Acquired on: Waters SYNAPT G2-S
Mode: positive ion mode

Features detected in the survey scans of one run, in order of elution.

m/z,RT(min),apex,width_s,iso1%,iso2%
540.389,8.22,3.5e2,10,-,-
539.378,8.23,7.2e3,6,29,4
561.360,8.23,6.7e3,5,30,5
605.387,8.23,2.8e3,6,23,-
621.362,8.23,2.6e3,12,36,13
283.263,8.23,2.1e3,4,20,-
277.215,8.23,1.0e3,4,-,-
286.310,8.25,2.9e3,3,22,-
272.259,8.25,1.4e3,3,-,-
255.232,8.25,5.0e2,6,-,-
301.141,8.27,7.3e3,5,-,-
341.317,8.28,7.3e2,3,-,-
270.316,8.28,5.0e2,4,-,-
400.342,8.30,1.6e3,5,-,-
505.180,8.30,7.3e2,7,-,-
544.456,8.30,6.4e2,15,-,-
517.337,8.30,6.0e2,6,-,-
372.347,8.32,4.7e3,4,-,-
139.988,8.32,4.4e2,27,-,-
504.342,8.36,1.7e3,6,-,-
304.300,8.36,1.4e3,6,23,-
544.458,8.36,6.3e2,25,32,-
457.363,8.36,5.4e2,4,-,-
171.150,8.36,5.3e2,43,-,-
383.312,8.36,3.5e2,17,-,-
428.374,8.38,1.3e3,9,32,-
378.260,8.38,1.1e3,6,-,-
328.385,8.38,9.7e2,3,-,-
279.232,8.38,9.3e2,10,-,-
814.449,8.38,4.1e2,13,-,-
349.235,8.38,3.8e2,7,-,-
812.443,8.40,2.2e3,26,-,-
549.413,8.40,1.8e3,10,-,-
732.518,8.40,5.4e2,9,-,-
319.222,8.40,4.3e2,3,-,-
506.319,8.40,4.2e2,18,-,-
614.448,8.42,2.5e3,3,-,-
658.473,8.42,1.6e3,4,-,-
570.423,8.43,3.2e3,3,16,-
227.201,8.45,5.8e3,4,9,-
416.374,8.45,1.8e3,4,-,-
465.341,8.45,6.1e2,4,-,-
672.449,8.45,3.7e2,7,-,-
508.376,8.47,3.0e3,4,-,-
613.058,8.47,2.5e3,3,-,-
283.225,8.47,2.3e3,3,-,-
512.415,8.47,7.3e2,6,-,-
485.394,8.47,4.4e2,6,-,-
774.519,8.47,4.0e2,3,-,-
358.368,8.48,2.8e3,4,23,-
813.445,8.48,1.1e3,27,-,-
722.506,8.48,7.4e2,4,-,-
766.533,8.48,5.9e2,5,-,-
634.458,8.48,5.2e2,5,-,-
327.250,8.48,5.1e2,5,-,-
730.496,8.48,4.7e2,6,-,-
449.266,8.48,3.8e2,12,-,-
240.268,8.48,3.5e2,10,-,-
634.451,8.50,2.1e3,7,45,-
678.478,8.50,1.4e3,4,-,-
686.467,8.50,8.9e2,4,31,-
291.231,8.50,5.4e2,9,-,-
590.426,8.52,3.1e3,4,43,-
313.214,8.52,1.8e3,5,22,-
369.385,8.52,1.3e3,3,-,-
329.189,8.52,5.5e2,5,-,-
642.443,8.52,5.2e2,8,60,-
499.411,8.52,3.5e2,8,-,-
502.373,8.54,3.2e3,4,24,-
546.400,8.54,3.1e3,4,36,-
441.321,8.54,1.3e3,4,-,-
397.294,8.54,8.6e2,5,21,-
485.346,8.54,8.2e2,4,-,-
357.215,8.54,4.2e2,15,-,-
331.225,8.55,3.6e3,5,-,-
458.347,8.55,1.8e3,4,25,-
375.251,8.55,1.5e3,6,-,-
271.154,8.55,8.1e2,5,-,-
391.225,8.55,7.6e2,4,-,-
227.129,8.55,5.5e2,5,-,-
550.415,8.55,4.4e2,11,-,-
479.279,8.55,3.4e2,4,-,-
566.382,8.57,4.3e3,6,33,8
595.372,8.59,4.8e2,7,-,-
817.397,8.59,4.1e2,34,-,-
573.406,8.59,4.1e2,6,-,-
268.300,8.60,1.5e3,4,-,-
309.204,8.60,1.3e3,5,-,-
350.263,8.60,5.9e2,12,-,-
551.394,8.60,5.0e2,5,-,-
402.360,8.60,4.3e2,12,-,-
439.358,8.60,4.1e2,10,-,-
363.251,8.63,3.0e3,6,13,-
379.225,8.63,1.2e3,8,-,-
644.462,8.63,1.1e3,10,-,-
305.246,8.63,1.1e3,13,-,-
335.125,8.63,7.9e2,7,-,-
551.344,8.63,4.4e2,9,-,-
575.105,8.63,4.4e2,11,-,-
311.294,8.65,1.7e3,6,-,-
